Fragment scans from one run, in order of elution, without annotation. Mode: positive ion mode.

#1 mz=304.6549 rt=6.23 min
Mass	rel. int.
184.074	100
104.106	64
112.990	35
118.920	28
262.933	27
210.965	25
228.978	24
240.100	22
269.928	18
181.068	18
188.923	18
157.014	17
133.096	17
201.942	17
233.064	17
225.070	17
121.021	16
105.072	16
279.141	16
192.958	16
148.073	15
198.968	15
266.113	15
252.905	15
265.110	15
136.935	15
146.031	15
158.037	15
230.942	15
243.086	15
244.908	14
253.085	14
107.083	14
138.989	14
209.141	14

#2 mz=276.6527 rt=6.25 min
Mass	rel. int.
184.071	100
112.991	59
104.106	32
210.970	24
192.959	23
167.047	22
131.000	20
162.946	19
91.053	17
247.118	16
98.030	16
158.041	16
228.979	16
224.082	15
163.069	15
260.934	15
217.124	15
95.086	14
149.014	14
148.047	14
256.121	14
203.915	13
259.916	13
99.045	13
212.936	13
186.975	12
239.167	12
268.129	12
117.963	12
144.989	12
154.934	12
175.040	12
180.954	12
195.946	12
223.172	12
248.020	12

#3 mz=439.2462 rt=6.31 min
Mass	rel. int.
439.245	100
361.840	12
189.013	12
252.937	11
382.443	11
111.082	11
149.133	11
244.139	11
405.162	11
390.853	10
412.873	10
266.288	9
365.141	9
235.907	9
323.024	9
425.115	9
183.034	9
206.928	9
210.092	9
243.123	9
258.157	9
238.958	8
366.212	8
123.093	8
227.048	8
240.916	8
332.137	8
230.918	8
203.989	8
419.092	8
322.163	8
259.124	7
169.194	7
179.913	7
227.012	7
421.279	7

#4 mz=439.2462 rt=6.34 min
Mass	rel. int.
439.246	100
266.284	48
340.163	23
358.157	21
267.289	21
366.218	21
387.159	19
339.156	17
386.028	16
275.169	16
381.222	16
318.142	16
240.098	15
274.143	15
278.148	15
356.217	15
364.271	15
378.852	15
162.944	15
156.036	15
366.893	15
369.206	15
109.107	15
265.072	15
419.196	15
221.140	14
405.226	14
255.130	14
284.300	14
317.064	14
200.111	13
334.852	13
142.030	13
240.916	13
265.107	13
296.100	13

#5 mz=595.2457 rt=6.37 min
Mass	rel. int.
595.246	100
184.074	34
535.240	34
201.004	31
264.969	24
246.960	23
375.025	20
577.259	20
580.283	16
166.069	16
284.305	16
300.992	16
341.156	16
402.710	15
388.239	15
426.733	15
125.003	14
104.110	14
359.143	14
369.237	14
328.852	14
476.254	14
345.052	13
350.143	13
373.228	13
464.810	13
476.767	13
283.973	13
302.995	13
537.375	13
559.211	13
577.228	13
146.980	12
207.099	12
370.216	12
259.066	12

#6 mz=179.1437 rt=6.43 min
Mass	rel. int.
176.982	100
140.959	53
105.066	33
122.948	28
165.054	21
97.990	20
107.087	20
120.947	19
170.956	19
109.069	18
166.931	17
127.980	17
131.085	15
168.057	15
120.997	15
131.971	15
104.062	14
115.054	14
131.003	14
157.983	14
168.992	14
135.944	14
95.085	13
158.971	13
147.014	12
159.971	11
144.015	11
91.053	10
156.971	7
101.948	7
171.032	7
150.951	6
159.995	6

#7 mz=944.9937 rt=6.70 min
Mass	rel. int.
944.983	100
812.203	83
135.080	70
852.647	65
813.690	58
876.062	58
750.346	56
554.801	54
549.824	49
836.677	46
557.368	44
834.642	44
568.208	43
183.112	41
374.090	39
764.758	39
881.271	39
859.745	38
788.562	37
676.032	36
670.316	33
606.784	32
809.738	31
562.789	30
824.723	30
931.081	30
322.273	19

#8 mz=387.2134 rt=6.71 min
Mass	rel. int.
324.326	100
325.328	37
326.334	18
213.957	14
292.926	14
301.359	14
259.085	13
267.921	13
234.012	13
122.942	13
371.894	12
242.041	12
369.906	12
243.179	12
301.148	12
142.983	12
231.913	12
384.867	12
323.994	11
332.870	11
341.240	11
360.289	11
283.132	11
161.098	11
145.102	11
291.148	11
308.911	11
315.171	11
299.131	10
352.873	10
244.920	10
359.251	10
212.922	10
323.879	10
350.873	10
316.847	9

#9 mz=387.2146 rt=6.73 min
Mass	rel. int.
324.324	100
299.124	46
300.133	22
325.327	17
136.063	12
265.087	11
297.890	11
366.865	10
175.037	10
165.085	10
363.352	10
271.129	9
292.903	9
175.069	9
326.333	9
338.921	9
197.096	9
341.233	8
356.920	8
267.269	8
308.909	8
116.988	8
233.894	8
310.910	8
368.888	8
320.892	8
335.854	8
370.884	8
259.130	8
300.917	8
370.139	8
298.838	7
324.908	7
109.063	7
364.065	7
169.106	7

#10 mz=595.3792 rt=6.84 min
Mass	rel. int.
595.384	100
458.861	12
183.214	10
292.899	10
301.148	10
213.111	9
253.139	9
472.795	9
530.848	9
136.102	9
198.022	9
158.965	9
263.131	9
329.867	8
263.183	8
460.867	8
558.995	8
278.918	8
474.887	8
361.109	7
396.848	7
397.237	7
509.318	7
473.310	7
270.313	7
281.190	7
322.870	7
499.151	7
428.828	6
128.943	6
473.345	6
476.798	6
502.795	6
539.134	6
369.210	6
525.214	6

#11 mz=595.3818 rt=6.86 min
Mass	rel. int.
595.378	100
184.069	21
229.118	20
442.846	19
488.321	18
492.106	18
341.001	18
460.786	18
466.176	17
328.220	17
405.153	16
185.078	15
340.910	15
593.391	15
394.809	14
292.239	14
482.796	14
363.223	13
473.331	13
527.849	13
293.172	12
320.236	12
360.890	12
585.785	12
473.297	11
586.175	11
376.890	11
473.414	9
420.829	8
593.285	8
352.684	7
500.370	7
455.525	6

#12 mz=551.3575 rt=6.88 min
Mass	rel. int.
551.358	100
184.076	25
364.217	19
424.663	18
507.514	16
410.867	15
489.351	15
365.304	14
482.818	13
147.084	13
483.960	13
367.232	12
271.316	12
509.148	12
441.302	11
368.316	11
413.229	11
373.236	11
389.819	11
462.817	11
537.786	11
443.826	10
419.165	10
275.152	10
476.785	10
425.205	9
300.868	9
462.261	9
363.215	9
233.228	9
316.865	9
414.723	9
206.115	8
490.810	8
355.253	8
431.825	8

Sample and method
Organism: Acropora yongei
Instrument: maXis
Preparation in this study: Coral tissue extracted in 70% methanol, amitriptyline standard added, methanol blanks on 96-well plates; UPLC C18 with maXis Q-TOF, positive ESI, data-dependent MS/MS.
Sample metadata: method: C18 UPLC, positive ESI, maXis Q-TOF; extract: 70% methanol; material: coral tissue extract
Dataset: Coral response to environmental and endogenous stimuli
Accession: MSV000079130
